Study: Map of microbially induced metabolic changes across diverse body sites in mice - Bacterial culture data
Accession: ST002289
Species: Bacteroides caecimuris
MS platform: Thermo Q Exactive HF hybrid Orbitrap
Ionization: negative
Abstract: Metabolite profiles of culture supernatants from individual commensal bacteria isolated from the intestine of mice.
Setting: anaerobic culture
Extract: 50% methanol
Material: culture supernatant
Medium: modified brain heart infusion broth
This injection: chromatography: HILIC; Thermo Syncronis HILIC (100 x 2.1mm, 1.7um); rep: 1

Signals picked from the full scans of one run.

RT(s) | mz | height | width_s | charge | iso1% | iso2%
79 | 100.926 | 1.9e4 | 8 | - | - | -
81 | 186.022 | 6.5e4 | 6 | 1 | 6 | 4
81 | 142.032 | 5.9e4 | 6 | 1 | 6 | -
81 | 142.087 | 3.9e4 | 8 | 1 | 7 | -
82 | 84.009 | 3.9e4 | 11 | - | - | -
83 | 212.936 | 1.5e4 | 20 | - | - | -
84 | 328.808 | 3.8e4 | 20 | - | - | -
84 | 202.907 | 1.6e4 | 14 | - | - | -
85 | 139.944 | 1.5e4 | 19 | - | - | -
85 | 95.025 | 2.0e4 | 20 | - | - | -
86 | 183.933 | 7.6e4 | 21 | - | - | -
87 | 115.897 | 3.9e4 | 2 | - | - | -
87 | 326.098 | 3.7e4 | 3 | 1 | 16 | -
87 | 100.914 | 8.4e4 | 3 | - | - | -
87 | 100.952 | 7.9e4 | 2 | - | - | -
87 | 115.943 | 3.4e4 | 7 | - | - | -
87 | 152.035 | 1.5e4 | 8 | - | - | -
87 | 410.051 | 1.4e4 | 11 | - | - | -
87 | 406.053 | 1.3e4 | 3 | - | - | -
87 | 409.052 | 1.3e4 | 16 | - | - | -
88 | 218.084 | 1.2e5 | 3 | 1 | 8 | -
88 | 277.058 | 8.3e4 | 4 | - | - | -
88 | 241.028 | 6.6e4 | 3 | - | - | -
88 | 285.054 | 5.2e4 | 4 | - | - | -
88 | 125.060 | 4.9e4 | 5 | - | - | -
88 | 186.022 | 4.5e4 | 6 | - | - | -
88 | 128.071 | 4.2e4 | 3 | - | - | -
88 | 271.094 | 2.3e4 | 5 | - | - | -
88 | 279.055 | 2.1e4 | 5 | - | - | -
88 | 182.081 | 2.0e4 | 6 | - | - | -
88 | 226.799 | 1.7e4 | 16 | - | - | -
88 | 389.155 | 1.7e4 | 5 | - | - | -
88 | 86.061 | 1.6e4 | 6 | - | - | -
88 | 409.309 | 1.5e4 | 11 | - | - | -
88 | 275.076 | 1.5e4 | 8 | - | - | -
88 | 257.059 | 1.3e4 | 3 | - | - | -
89 | 140.017 | 1.1e5 | 4 | 1 | 6 | -
89 | 129.055 | 6.5e4 | 7 | - | - | -
89 | 142.087 | 4.8e4 | 6 | - | - | -
89 | 144.955 | 3.0e4 | 10 | - | - | -
89 | 209.066 | 2.5e4 | 6 | - | - | -
89 | 135.045 | 2.2e4 | 5 | - | - | -
89 | 100.926 | 2.2e4 | 7 | - | - | -
89 | 267.097 | 1.8e4 | 5 | - | - | -
89 | 223.108 | 1.7e4 | 6 | - | - | -
89 | 100.938 | 1.7e4 | 6 | - | - | -
89 | 253.118 | 1.7e4 | 6 | - | - | -
89 | 407.184 | 1.3e4 | 6 | - | - | -
89 | 203.055 | 1.3e4 | 10 | - | - | -
89 | 100.952 | 1.1e5 | 6 | - | - | -
89 | 281.123 | 1.0e5 | 7 | 1 | 13 | 9
89 | 200.092 | 6.0e4 | 12 | - | - | -
89 | 271.165 | 4.8e4 | 10 | 1 | 13 | -
89 | 180.923 | 3.4e4 | 12 | - | - | -
89 | 212.092 | 3.3e4 | 11 | - | - | -
89 | 227.103 | 3.2e4 | 6 | - | - | -
89 | 396.248 | 2.6e4 | 11 | 1 | 27 | -
89 | 224.092 | 2.4e4 | 14 | - | - | -
89 | 163.060 | 2.1e4 | 13 | - | - | -
89 | 215.053 | 2.0e4 | 7 | - | - | -
89 | 166.032 | 1.9e4 | 6 | - | - | -
89 | 286.139 | 1.7e4 | 10 | - | - | -
89 | 129.018 | 1.4e4 | 14 | - | - | -
89 | 180.972 | 1.3e4 | 7 | - | - | -
89 | 156.102 | 1.3e4 | 6 | - | - | -
90 | 259.107 | 7.0e4 | 13 | 1 | 15 | -
90 | 246.004 | 2.9e4 | 15 | - | - | -
90 | 123.008 | 2.7e4 | 12 | - | - | -
90 | 259.111 | 2.6e4 | 5 | - | - | -
90 | 175.097 | 2.6e4 | 6 | - | - | -
90 | 346.915 | 2.5e4 | 11 | - | - | -
90 | 100.940 | 2.3e4 | 3 | - | - | -
90 | 192.066 | 1.8e4 | 14 | - | - | -
90 | 102.902 | 1.7e4 | 10 | - | - | -
90 | 299.196 | 1.6e4 | 11 | - | - | -
90 | 187.060 | 1.4e4 | 11 | - | - | -
90 | 140.071 | 1.4e4 | 11 | - | - | -
90 | 387.164 | 1.4e4 | 11 | - | - | -
90 | 126.055 | 1.3e4 | 8 | - | - | -
90 | 159.869 | 1.2e4 | 13 | - | - | -
90 | 219.032 | 1.2e4 | 11 | - | - | -
91 | 174.058 | 7.8e4 | 6 | 1 | 7 | -
91 | 141.019 | 7.6e4 | 13 | - | - | -
91 | 145.050 | 5.8e4 | 12 | - | - | -
91 | 100.905 | 4.0e4 | 11 | - | - | -
91 | 115.897 | 3.7e4 | 11 | - | - | -
91 | 144.955 | 3.3e4 | 7 | - | - | -
91 | 183.077 | 2.3e4 | 11 | - | - | -
91 | 210.022 | 2.3e4 | 6 | - | - | -
91 | 173.081 | 2.1e4 | 11 | - | - | -
91 | 176.038 | 2.1e4 | 10 | - | - | -
91 | 110.933 | 2.1e4 | 12 | - | - | -
91 | 112.040 | 2.0e4 | 8 | - | - | -
91 | 438.222 | 1.9e4 | 10 | - | - | -
91 | 171.065 | 1.8e4 | 13 | - | - | -
91 | 111.008 | 1.4e4 | 11 | - | - | -
91 | 182.921 | 1.3e4 | 12 | - | - | -
91 | 98.906 | 1.2e5 | 9 | - | - | -
91 | 87.008 | 8.5e4 | 11 | - | - | -
91 | 248.998 | 6.7e4 | 15 | 1 | 14 | -
91 | 107.050 | 6.1e4 | 8 | - | - | -
91 | 161.045 | 5.8e4 | 12 | - | - | -
91 | 189.040 | 5.3e4 | 5 | - | - | -
91 | 146.927 | 5.0e4 | 7 | - | - | -
91 | 197.045 | 5.0e4 | 8 | - | - | -
91 | 228.032 | 4.2e4 | 12 | - | - | -
91 | 142.050 | 3.1e4 | 14 | - | - | -
91 | 428.184 | 2.8e4 | 7 | - | - | -
91 | 159.065 | 2.4e4 | 12 | - | - | -
91 | 159.029 | 2.4e4 | 12 | - | - | -
91 | 230.102 | 2.4e4 | 6 | - | - | -
91 | 198.076 | 2.3e4 | 12 | - | - | -
91 | 293.174 | 2.1e4 | 11 | - | - | -
91 | 185.962 | 2.1e4 | 13 | - | - | -
91 | 178.050 | 1.9e4 | 11 | - | - | -
91 | 161.081 | 1.8e4 | 10 | - | - | -
91 | 272.092 | 1.7e4 | 8 | - | - | -
91 | 445.206 | 1.7e4 | 6 | - | - | -
91 | 388.222 | 1.6e4 | 11 | - | - | -
91 | 101.937 | 1.6e4 | 14 | - | - | -
91 | 315.985 | 1.4e4 | 10 | - | - | -
91 | 394.196 | 1.3e4 | 6 | - | - | -
91 | 271.129 | 1.3e4 | 6 | - | - | -
92 | 221.044 | 1.2e5 | 8 | 1 | 10 | -
92 | 202.928 | 9.4e4 | 14 | - | - | -
92 | 151.039 | 7.0e4 | 7 | 1 | 8 | 14
92 | 102.019 | 6.4e4 | 12 | - | - | -
92 | 108.935 | 5.7e4 | 11 | - | - | -
92 | 188.970 | 5.4e4 | 16 | - | - | -
92 | 113.024 | 4.8e4 | 13 | - | - | -
92 | 335.106 | 4.6e4 | 15 | 1 | 14 | -
92 | 187.097 | 4.2e4 | 12 | - | - | -
92 | 117.924 | 4.2e4 | 14 | - | - | -
92 | 115.943 | 4.1e4 | 9 | - | - | -
92 | 128.959 | 4.0e4 | 30 | - | - | -
92 | 382.149 | 4.0e4 | 12 | - | - | -
92 | 191.968 | 3.5e4 | 14 | - | - | -
92 | 253.049 | 2.7e4 | 6 | - | - | -
92 | 305.113 | 2.7e4 | 13 | - | - | -
92 | 273.090 | 2.3e4 | 11 | - | - | -
92 | 213.087 | 2.1e4 | 10 | - | - | -
92 | 219.086 | 2.0e4 | 13 | - | - | -
92 | 105.019 | 1.9e4 | 10 | - | - | -
92 | 317.058 | 1.8e4 | 6 | - | - | -
92 | 249.996 | 1.8e4 | 12 | - | - | -
92 | 121.913 | 1.6e4 | 11 | - | - | -
92 | 191.055 | 1.4e4 | 12 | - | - | -
92 | 181.061 | 1.3e4 | 11 | - | - | -
93 | 204.040 | 9.5e4 | 8 | - | - | -
93 | 172.954 | 5.3e4 | 19 | - | - | -
93 | 137.035 | 4.7e4 | 13 | - | - | -
93 | 173.045 | 3.3e4 | 13 | - | - | -
93 | 149.045 | 2.7e4 | 9 | - | - | -
93 | 137.045 | 2.4e4 | 13 | - | - | -
93 | 119.034 | 1.8e4 | 11 | - | - | -
93 | 119.036 | 1.7e4 | 12 | - | - | -
93 | 192.969 | 1.7e4 | 6 | - | - | -
93 | 165.018 | 1.4e4 | 15 | - | - | -
93 | 248.959 | 1.4e4 | 11 | - | - | -
93 | 100.904 | 2.5e4 | 11 | - | - | -
94 | 113.006 | 5.6e4 | 6 | - | - | -
94 | 120.996 | 4.6e4 | 16 | - | - | -
94 | 115.897 | 3.7e4 | 10 | - | - | -
94 | 101.024 | 3.4e4 | 10 | - | - | -
94 | 89.009 | 2.3e4 | 12 | - | - | -
94 | 343.211 | 1.2e4 | 11 | - | - | -
95 | 156.996 | 6.6e4 | 6 | - | - | -
95 | 382.233 | 2.8e4 | 13 | - | - | -
95 | 187.006 | 2.2e4 | 17 | - | - | -
95 | 311.167 | 2.0e4 | 14 | - | - | -
95 | 281.113 | 1.6e4 | 12 | - | - | -
95 | 156.066 | 1.3e4 | 9 | - | - | -
95 | 306.093 | 1.1e5 | 12 | 1 | 12 | -
95 | 190.086 | 9.3e4 | 8 | 1 | 12 | -
95 | 155.873 | 8.0e4 | 16 | - | - | -
95 | 100.915 | 7.3e4 | 5 | - | - | -
95 | 100.914 | 6.1e4 | 3 | - | - | -
95 | 143.034 | 2.7e4 | 11 | - | - | -
95 | 114.934 | 2.4e4 | 29 | - | - | -
95 | 294.108 | 1.9e4 | 7 | - | - | -
95 | 138.859 | 1.7e4 | 14 | - | - | -
95 | 209.092 | 1.5e4 | 11 | - | - | -
95 | 244.027 | 1.5e4 | 8 | - | - | -
95 | 235.925 | 1.5e4 | 11 | - | - | -
95 | 278.138 | 1.4e4 | 9 | - | - | -
95 | 217.064 | 1.4e4 | 12 | - | - | -
96 | 257.149 | 1.2e5 | 11 | - | - | -
96 | 196.097 | 8.2e4 | 9 | 1 | 10 | -
96 | 255.170 | 5.6e4 | 11 | 1 | 19 | -
96 | 216.087 | 3.5e4 | 9 | - | - | -
96 | 339.154 | 3.3e4 | 9 | - | - | -
96 | 192.963 | 3.1e4 | 15 | - | - | -
96 | 57.975 | 2.8e4 | 4 | - | - | -
96 | 285.181 | 2.6e4 | 11 | - | - | -
96 | 233.065 | 1.7e4 | 8 | - | - | -
96 | 237.087 | 1.4e4 | 6 | - | - | -
96 | 100.939 | 1.3e4 | 10 | - | - | -
96 | 243.043 | 1.3e4 | 8 | - | - | -
96 | 344.123 | 7.5e4 | 14 | 1 | 19 | -
96 | 146.927 | 4.7e4 | 4 | - | - | -
